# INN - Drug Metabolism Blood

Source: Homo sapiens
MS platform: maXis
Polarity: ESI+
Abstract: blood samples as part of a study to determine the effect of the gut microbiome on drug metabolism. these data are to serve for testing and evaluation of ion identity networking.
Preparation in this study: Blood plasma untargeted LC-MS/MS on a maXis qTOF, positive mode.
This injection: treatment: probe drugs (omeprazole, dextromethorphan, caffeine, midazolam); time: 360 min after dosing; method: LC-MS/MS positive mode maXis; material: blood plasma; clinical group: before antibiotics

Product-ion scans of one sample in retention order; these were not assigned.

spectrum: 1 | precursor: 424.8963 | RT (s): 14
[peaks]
80.9513   0.071
90.9777   0.201
91.9794   0.094
96.9219   0.203
106.9518   0.166
158.9635   0.059
170.9853   0.059
174.9363   0.068
191.0437   0.178
206.9531   0.075
213.7547   0.084
216.9241   0.125
218.9209   0.157
220.9375   0.285
221.9482   0.061
222.8680   0.109
226.9544   0.629
228.8691   0.059
232.8963   0.210
241.9291   0.064
242.9217   0.062
286.8983   0.061
288.8391   0.062
288.9210   1.000
290.9199   0.141
294.8653   0.160
295.0170   0.066
302.9449   0.082
302.9774   0.070
309.9381   0.059
310.1123   0.059
316.8629   0.064
352.8957   0.059
354.8905   0.059
374.8351   0.059
381.0275   0.403

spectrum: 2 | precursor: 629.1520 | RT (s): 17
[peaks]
203.0809   0.019
204.0260   0.018
247.0666   0.011
279.0612   0.021
315.0798   0.151
316.0825   0.017
337.0631   1.000
338.0666   0.125
339.0597   0.026
629.1532   0.061

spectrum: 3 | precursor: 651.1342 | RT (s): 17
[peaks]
199.9901   0.011
203.0564   0.020
204.0247   0.015
219.0317   0.012
269.0459   0.015
301.0341   0.021
314.9919   0.011
315.0797   1.000
316.0814   0.084
317.0863   0.010
337.0674   0.034
357.0207   0.016
359.0449   0.703
360.0440   0.070
361.0499   0.017
375.0125   0.024
403.0098   0.064
438.9711   0.019
651.1334   0.278

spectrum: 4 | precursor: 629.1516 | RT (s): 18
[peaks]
204.0255   0.016
315.0828   0.121
316.0839   0.017
337.0631   1.000
338.0649   0.137
339.0665   0.022
629.1494   0.091

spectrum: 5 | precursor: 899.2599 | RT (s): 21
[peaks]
160.0612   0.019
293.1011   0.101
294.1019   0.012
315.0804   1.000
316.0856   0.125
317.0884   0.036
607.1675   0.028
608.1633   0.012
623.1303   0.012

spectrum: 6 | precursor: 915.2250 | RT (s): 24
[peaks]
142.8966   0.036
160.0615   0.076
181.0674   0.023
207.0509   0.029
225.0555   0.054
251.0255   0.027
270.0480   0.024
270.7446   0.023
271.0243   0.036
287.0577   0.106
293.0970   0.062
305.0678   0.037
315.0840   0.227
330.9618   0.037
331.0489   0.901
331.2814   0.030
332.0555   0.105
333.0553   0.030
334.0533   0.023
337.0655   0.238
338.0744   0.023
349.0587   0.035
353.0359   0.050
366.0821   0.025
457.0125   0.023
491.4191   0.021
491.7484   0.023
622.8475   0.022
623.1354   1.000
624.1399   0.191
625.1296   0.070
627.0721   0.025
627.1176   0.042
627.9334   0.028
629.1348   0.082
629.1622   0.065

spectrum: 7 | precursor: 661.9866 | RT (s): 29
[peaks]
147.0749   0.094
160.0597   0.061
240.9545   0.069
273.9461   0.094
285.0449   0.056
315.0845   1.000
316.0904   0.063
368.9895   0.056
437.9753   0.076
439.0030   0.058
453.0274   0.056
458.9821   0.061
484.9481   0.079
489.0583   0.051
498.0448   0.091
520.0224   0.084
540.0182   0.053
546.1161   0.056
568.6375   0.053
622.0311   0.505
631.8614   0.046
659.9893   0.287

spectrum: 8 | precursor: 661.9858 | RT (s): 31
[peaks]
142.9116   0.099
185.0430   0.105
238.1127   0.096
274.9615   0.102
308.8560   0.076
315.0808   0.650
316.0759   0.057
318.3634   0.080
368.9955   0.051
375.0127   0.137
415.9802   0.064
440.9798   0.105
475.9925   0.096
502.0652   0.064
510.0089   0.096
541.9748   0.115
570.9766   0.083
592.9190   0.054
601.0346   0.061
621.9553   0.086
622.0264   1.000
659.9836   0.624

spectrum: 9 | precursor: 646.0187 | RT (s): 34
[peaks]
135.0057   0.026
193.0609   0.029
293.0115   0.034
353.0299   0.028
411.0217   0.032
443.8510   0.028
466.9777   0.032
471.9243   0.033
491.8507   0.040
560.9276   0.051
573.3925   0.036
583.0190   0.029
602.0114   0.024
615.4918   0.042
643.9470   0.165
644.0129   1.000

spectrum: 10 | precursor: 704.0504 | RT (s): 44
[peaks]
143.0559   0.057
255.0323   0.043
358.0422   0.037
408.8524   0.089
507.0227   0.050
519.9164   0.073
553.1573   0.057
582.9998   0.039
590.3329   0.066
590.4465   0.036
636.9522   0.036
638.0764   0.032
643.8754   0.052
643.9527   0.083
644.0117   1.000
645.0173   0.160
645.3864   0.030
645.7596   0.028
646.0190   0.028
667.0355   0.053

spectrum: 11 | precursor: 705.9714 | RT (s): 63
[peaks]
84.9123   0.034
284.8883   0.031
305.3027   0.033
508.8821   0.018
534.7374   0.021
602.0308   0.023
622.0331   0.020
632.7316   0.045
643.9449   0.037
644.0098   1.000
644.1218   0.034
645.0099   0.108
645.0963   0.017
646.0201   0.025
669.8410   0.037
689.6719   0.017

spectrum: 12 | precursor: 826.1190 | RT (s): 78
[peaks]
164.0360   0.078
188.0647   0.103
205.0966   0.608
205.1374   0.124
415.9634   0.062
613.7142   0.057
622.0295   1.000
622.9402   0.059
624.0507   0.159
640.9119   0.051
643.9722   0.070
644.0203   0.132
646.6564   0.043
657.8119   0.070
675.6928   0.049
682.2038   0.051
693.2108   0.059
693.8433   0.073
703.3206   0.100
711.9763   0.084
764.0444   0.086
804.0212   0.100

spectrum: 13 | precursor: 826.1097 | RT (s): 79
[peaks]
188.0723   0.136
188.0892   0.102
201.0870   0.094
205.0932   0.129
249.0651   0.071
312.8908   0.092
348.8203   0.079
385.9784   0.071
498.9366   0.073
518.9223   0.052
532.7620   0.089
571.7959   0.081
580.8710   0.050
605.8010   0.042
607.7408   0.060
622.0264   1.000
623.0236   0.186
640.9241   0.058
644.9061   0.047
646.6218   0.202
675.7634   0.113
683.8536   0.097
708.6968   0.063
734.4133   0.060
748.0195   0.047
750.8796   0.055

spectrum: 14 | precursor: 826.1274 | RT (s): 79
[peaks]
143.0775   0.054
188.0678   0.150
203.0540   0.099
205.0936   0.457
207.1060   0.057
250.0659   0.078
331.9548   0.123
352.9487   0.063
393.9730   0.090
413.9699   0.063
438.8970   0.084
470.8729   0.087
477.9983   0.066
561.1370   0.087
568.9286   0.078
570.0289   0.057
574.8760   0.066
580.8215   0.063
602.0258   0.102
621.9285   0.063
622.0314   1.000
623.0153   0.261
630.8962   0.078
631.9187   0.114
708.8448   0.126
720.8427   0.084
754.9834   0.078
755.1932   0.072

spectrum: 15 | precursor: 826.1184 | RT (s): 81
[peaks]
135.0034   0.061
146.0617   0.045
177.9880   0.064
188.0699   0.145
205.0588   0.070
205.1027   0.316
212.0806   0.033
249.0772   0.076
311.0171   0.064
316.8751   0.043
377.8839   0.072
455.9790   0.076
504.9313   0.057
540.0022   0.076
614.8842   0.045
621.9771   0.084
622.0292   1.000
622.1114   0.047
622.7241   0.039
623.0383   0.205
623.2953   0.082
624.7509   0.047
644.0021   0.203
649.6757   0.070
664.7767   0.033
704.3936   0.037
709.0504   0.064
723.9427   0.076
724.2205   0.074
733.7025   0.062
742.3628   0.055
747.0544   0.059
777.6623   0.045

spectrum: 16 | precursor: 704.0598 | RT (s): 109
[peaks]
80.9448   0.046
132.9888   0.025
358.7918   0.045
424.8716   0.039
444.9680   0.039
454.9563   0.025
473.8670   0.048
522.0347   0.062
530.7238   0.031
535.8235   0.028
542.8964   0.029
552.1032   0.053
554.8813   0.026
592.8748   0.033
609.0527   0.025
623.9886   0.039
643.8332   0.043
644.0138   1.000
645.0158   0.279
645.1543   0.037
647.9262   0.029
654.7382   0.060
665.1082   0.026
680.7805   0.028

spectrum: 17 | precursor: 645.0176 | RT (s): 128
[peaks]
152.1716   0.204
381.0023   0.130
400.9755   0.358
532.9056   0.130
565.9752   0.130
603.0580   0.148
637.0035   0.117
641.5143   0.191
642.8638   0.117
645.0106   1.000

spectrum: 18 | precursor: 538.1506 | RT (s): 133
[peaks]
121.0910   0.115
151.1053   0.124
152.0994   0.058
165.0644   0.063
168.1019   0.355
180.0504   0.065
194.9931   0.070
195.0248   0.171
196.0257   0.103
196.8073   0.063
198.0593   1.000
200.0522   0.051
201.0469   0.065
341.1061   0.079
374.2258   0.058
400.9051   0.082
433.9664   0.047
434.8938   0.065
450.8741   0.061
475.1389   0.054
479.0056   0.051
487.0822   0.051
510.4498   0.037
522.8331   0.065
538.1548   0.093

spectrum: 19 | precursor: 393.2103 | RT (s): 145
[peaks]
86.0936   0.086
172.0399   0.084
173.0113   0.076
174.0400   0.047
184.9787   0.076
209.0830   0.060
225.0289   0.047
253.0954   0.052
301.1194   0.070
334.9464   0.065
335.1673   0.089
338.2066   0.057
393.2104   1.000

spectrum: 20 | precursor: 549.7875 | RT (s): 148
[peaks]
110.0724   0.175
113.0732   0.034
130.0668   0.031
132.0807   0.031
169.0756   0.040
173.1033   0.042
175.1052   0.046
175.1213   0.047
195.0901   0.072
199.0794   0.045
199.1842   0.033
217.0816   0.042
228.0993   0.039
229.1073   0.033
242.0734   0.034
257.1039   0.046
262.7573   0.055
271.1772   0.038
272.0063   0.043
279.1277   0.050
296.1499   0.181
312.1467   0.034
314.9973   0.036
315.0528   0.039
321.9164   0.037
324.1484   0.078
385.1579   0.034
403.1567   0.040
407.0743   0.047
411.9875   0.035
429.1018   0.032
460.2366   0.042
465.1711   0.032
495.2127   0.045
528.7466   0.045
549.7888   1.000

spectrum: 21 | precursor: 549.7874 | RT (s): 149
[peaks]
110.0720   0.113
138.0664   0.086
159.0918   0.193
175.1201   0.165
193.1101   0.072
227.1769   0.072
271.1477   0.046
271.1835   0.062
290.8835   0.074
296.1548   0.091
306.1233   0.089
312.1269   0.054
324.1408   0.145
332.1711   0.070
332.9500   0.066
345.0088   0.070
353.8360   0.048
383.4028   0.072
401.2739   0.103
412.9631   0.078
435.1843   0.083
442.1664   0.046
445.0297   0.052
453.1995   0.113
455.9719   0.062
461.9939   0.068
462.9253   0.074
464.9457   0.048
471.0241   0.093
473.0105   0.072
488.2461   0.048
510.0183   0.060
526.7935   0.044
548.0633   0.060
548.1620   0.117
549.7873   1.000

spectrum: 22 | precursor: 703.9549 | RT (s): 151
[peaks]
126.0546   0.039
158.0239   0.064
168.0681   0.037
186.0794   0.145
197.0443   0.070
201.1195   0.047
204.0883   0.180
219.0828   0.051
243.1505   0.036
274.0889   0.058
292.1129   0.048
358.9347   0.054
378.8712   0.067
388.9213   0.040
412.2330   0.047
434.9780   0.048
442.2182   0.033
447.9265   0.025
452.8019   0.061
469.9562   0.033
489.7515   0.025
508.8969   0.039
523.4968   0.030
539.9982   0.033
544.0673   0.030
562.2954   0.042
601.1937   0.031
603.0638   0.050
620.7861   0.025
627.9454   0.067
644.0134   1.000
644.1236   0.031
645.0165   0.067
658.9931   0.073
665.6060   0.044
683.0795   0.050

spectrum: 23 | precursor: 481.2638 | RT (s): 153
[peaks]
132.1035   0.054
155.0832   0.047
185.9313   0.045
193.1068   0.034
213.0860   0.043
235.1171   0.060
258.9099   0.042
264.0670   0.052
285.0936   0.042
305.8429   0.036
329.9007   0.029
338.9678   0.024
346.9840   0.031
373.0714   0.036
378.1902   0.036
391.0221   0.036
423.2794   0.039
424.4235   0.030
450.2084   0.042
467.8295   0.039
479.2824   0.026
481.2647   1.000

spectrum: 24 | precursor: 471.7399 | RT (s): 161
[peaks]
86.0955   1.000
110.0744   0.059
128.1279   0.061
132.1045   0.442
133.1071   0.182
154.9801   0.065
159.0780   0.073
171.1479   0.063
173.1306   0.164
201.1232   0.048
219.1332   0.046
223.1156   0.048
225.0985   0.063
239.0964   0.046
245.1855   0.267
251.9707   0.075
264.1049   0.069
285.1562   0.065
296.1541   0.188
302.8888   0.051
324.1465   0.103
340.6518   0.156
341.1435   0.081
354.8824   0.053
365.9611   0.101
383.1776   0.071
397.1746   0.061
397.6712   0.067
403.1649   0.079
406.1876   0.071
411.2122   0.075
426.9274   0.053
435.1730   0.129
448.7376   0.069
453.1995   0.059
457.2094   0.055

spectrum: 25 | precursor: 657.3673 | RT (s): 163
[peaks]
132.9897   0.025
138.0515   0.037
211.1346   0.026
359.0102   0.026
389.0134   0.046
398.8520   0.038
432.8233   0.027
446.0551   0.030
451.9023   0.031
472.8306   0.036
479.1029   0.019
495.8607   0.028
514.3160   0.021
515.9960   0.024
525.1752   0.037
546.9273   0.038
572.0000   0.044
579.0453   0.026
588.8846   0.029
598.7552   0.028
614.8708   0.047
616.9227   0.028
636.6968   0.031
655.3522   0.029
657.3618   1.000

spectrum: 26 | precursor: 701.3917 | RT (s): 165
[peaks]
80.9475   0.054
356.9643   0.045
362.0222   0.047
363.0945   0.041
388.8245   0.056
394.9671   0.077
449.9680   0.041
468.9290   0.086
498.8964   0.039
513.2094   0.054
536.8098   0.038
553.7964   0.057
558.8153   0.038
576.9581   0.043
598.6905   0.031
608.8292   0.068
616.3366   0.063
623.0444   0.041
632.2344   0.052
643.8387   0.081
643.9131   0.045
644.0105   0.939
645.0156   0.154
698.4372   0.063
701.3917   1.000

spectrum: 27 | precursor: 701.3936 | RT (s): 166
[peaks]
106.9504   0.074
142.9455   0.106
217.9491   0.035
268.9414   0.050
270.1037   0.055
308.9339   0.050
331.0172   0.050
356.9043   0.040
372.8790   0.065
428.8788   0.081
449.2007   0.032
450.7982   0.045
452.9092   0.039
469.7331   0.077
530.8892   0.062
538.2816   0.034
543.9016   0.059
602.0266   0.052
605.1788   0.030
607.3073   0.035
616.8375   0.034
622.0092   0.042
627.9223   0.032
629.0579   0.032
638.7703   0.042
642.9202   0.040
643.2254   0.039
644.0098   1.000
644.0942   0.059
644.4913   0.032
645.0060   0.195
655.0593   0.045
697.4460   0.044
699.3867   0.081
701.3868   0.753

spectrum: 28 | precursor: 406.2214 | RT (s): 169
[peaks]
90.9738   0.262
144.0754   0.417
177.1155   0.655
177.1296   0.643
195.1385   1.000
257.1426   0.393
275.0039   0.333
313.2133   0.369
341.2328   0.310
375.2666   0.262
375.9372   0.274
381.2773   0.322
394.8206   0.357
403.7057   0.572

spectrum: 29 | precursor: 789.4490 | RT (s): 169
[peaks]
80.9487   0.097
107.9650   0.109
133.9811   0.100
177.1107   0.047
303.1181   0.070
350.8942   0.050
409.2343   0.067
412.8652   0.059
439.0972   0.117
494.7612   0.065
498.1826   0.088
546.8463   0.126
547.8308   0.067
569.9158   0.088
583.9199   0.059
632.9537   0.047
659.0347   0.070
672.6639   0.111
681.3306   0.088
683.0972   0.082
694.9026   0.097
695.2868   0.082
695.9609   0.120
709.1509   0.100
718.7368   0.114
725.7310   0.056
725.8511   0.085
729.9264   0.079
733.8466   0.056
742.3859   0.097
746.6268   0.059
785.4960   0.141
785.5791   0.123
785.7230   0.120
787.7839   0.050
789.4418   1.000

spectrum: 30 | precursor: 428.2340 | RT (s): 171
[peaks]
99.9880   0.061
142.9372   0.044
180.1009   0.052
191.1061   0.045
220.9291   0.061
232.1271   0.070
251.9547   0.066
253.1472   0.049
272.0682   0.047
300.0262   0.045
307.1057   0.044
318.9786   0.047
320.0093   0.061
330.9000   0.033
332.3969   0.044
346.9895   0.054
348.0928   0.058
405.7670   0.061
425.1571   0.044
428.2318   1.000

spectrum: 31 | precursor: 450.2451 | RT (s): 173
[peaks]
80.9466   0.060
133.0881   0.043
166.0874   0.093
276.1886   0.043
294.9442   0.033
325.9613   0.050
338.7932   0.041
366.8255   0.045
406.0923   0.043
420.2226   0.056
422.9961   0.056
448.3928   0.050
450.2422   1.000

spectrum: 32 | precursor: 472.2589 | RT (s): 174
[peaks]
133.0818   0.067
142.9360   0.126
161.0835   0.035
310.1827   0.072
332.0230   0.044
361.4464   0.062
366.8448   0.039
402.8102   0.045
406.8355   0.049
443.0989   0.056
452.9984   0.037
470.7548   0.056
472.2601   1.000

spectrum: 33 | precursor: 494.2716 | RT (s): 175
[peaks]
133.0849   0.094
223.0299   0.073
314.1896   0.050
373.1073   0.064
379.8839   0.087
388.1324   0.064
419.0850   0.050
428.0515   0.048
433.2208   0.053
454.8553   0.053
456.8109   0.073
471.1321   0.064
473.2869   0.066
494.2689   1.000

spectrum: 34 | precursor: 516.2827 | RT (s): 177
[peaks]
82.9449   0.064
143.0861   0.040
144.0794   0.084
156.0831   0.046
199.0173   0.034
210.1150   0.061
232.1274   0.051
295.0716   0.044
300.9922   0.038
330.8620   0.046
371.1689   0.031
376.1684   0.063
379.1795   0.058
386.8882   0.055
398.9347   0.058
432.7890   0.031
453.9684   0.040
456.8696   0.032
471.4120   0.069
474.9867   0.035
481.0653   0.040
482.0146   0.032
487.8695   0.037
505.3098   0.060
513.8049   0.044
516.2852   1.000

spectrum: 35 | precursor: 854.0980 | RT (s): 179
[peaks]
216.9278   0.092
221.1021   0.125
233.0788   1.000
234.0827   0.187
238.9294   0.070
345.1571   0.131
441.7941   0.089
510.9225   0.141
588.7811   0.058
598.9698   0.052
604.4498   0.131
604.8325   0.073
614.8405   0.073
630.7772   0.098
640.7938   0.086
677.2552   0.052
694.7729   0.052
738.8383   0.058
747.3033   0.125
764.8043   0.058
788.9805   0.049
790.6992   0.089
798.8548   0.135
808.7374   0.089
821.4793   0.098
846.9964   0.122
847.7126   0.055
851.0339   0.119

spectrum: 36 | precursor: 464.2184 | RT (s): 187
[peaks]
216.9985   0.065
223.1292   0.044
232.0774   0.059
249.1430   0.067
265.0712   0.046
271.1932   0.067
276.1250   0.030
288.1548   0.050
297.1214   0.169
298.1349   0.119
300.9572   0.069
333.1807   0.050
337.2453   0.041
343.9547   0.076
344.8896   0.050
345.9491   0.041
346.1962   0.061
358.0317   0.083
367.2264   0.048
381.0783   0.057
390.1828   0.061
392.1089   0.059
397.9814   0.046
399.9735   0.069
401.9057   0.046
403.1178   0.074
404.2002   0.096
404.4545   0.044
412.0013   0.033
412.3145   0.076
428.0891   0.072
447.2351   0.091
448.1928   0.037
464.2170   1.000

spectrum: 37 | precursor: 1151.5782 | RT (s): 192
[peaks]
86.0966   0.336
120.0803   0.284
126.0536   0.401
138.0548   0.796
144.0651   0.225
167.0360   0.235
168.0654   0.422
186.0744   0.214
204.0876   1.000
256.0877   0.405
274.0948   0.661
275.1017   0.211
314.0866   0.211
366.1410   0.748
495.1921   0.346
657.2310   0.235
734.3185   0.384
775.4099   0.208
843.3876   0.228
884.9241   0.294
891.9599   0.218
960.4209   0.239
980.7654   0.249
996.2011   0.235
1003.0882   0.312
1128.1361   0.256
1146.5856   0.211
1147.7382   0.574
1148.0964   0.221
1148.5988   0.225
1149.1479   0.228
1149.2578   0.377
1149.3740   0.280
1149.6521   0.273

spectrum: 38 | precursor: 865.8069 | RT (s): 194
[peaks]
102.0541   0.245
120.0817   0.463
129.1014   0.560
130.0676   0.239
131.0681   0.167
136.0766   1.000
143.1190   0.206
159.0944   0.374
223.1100   0.220
226.1566   0.305
238.1244   0.232
256.1282   0.186
258.1505   0.211
313.1548   0.190
315.1815   0.195
330.1485   0.225
373.2139   0.493
487.2465   0.223
588.2983   0.195
589.2953   0.174
600.2793   0.174
687.3769   0.271
712.3070   0.177
730.3333   0.229
735.0454   0.211
754.8982   0.229
771.3852   0.167
786.4236   0.236
815.6056   0.179
824.0595   0.227
828.3262   0.174
847.8751   0.165
849.4351   0.248
855.8908   0.181
857.4678   0.188
859.9272   0.204

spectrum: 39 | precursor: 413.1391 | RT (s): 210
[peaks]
117.9480   0.102
142.9378   1.000
184.9427   0.062
221.0863   0.059
242.9566   0.065
254.1998   0.102
273.2192   0.059
308.9138   0.110
310.9572   0.142
333.1398   0.083
335.8979   0.070
338.2553   0.124
394.7943   0.065
411.1924   0.070
411.2469   0.078
411.3052   0.091

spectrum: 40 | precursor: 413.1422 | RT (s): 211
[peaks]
142.9402   1.000
160.9476   0.105
196.0738   0.057
197.1298   0.073
213.1713   0.069
238.0312   0.087
277.1602   0.069
279.1274   0.076
298.9803   0.119
318.1662   0.064
352.1637   0.080
395.3055   0.062
411.2656   0.043
413.1389   0.167
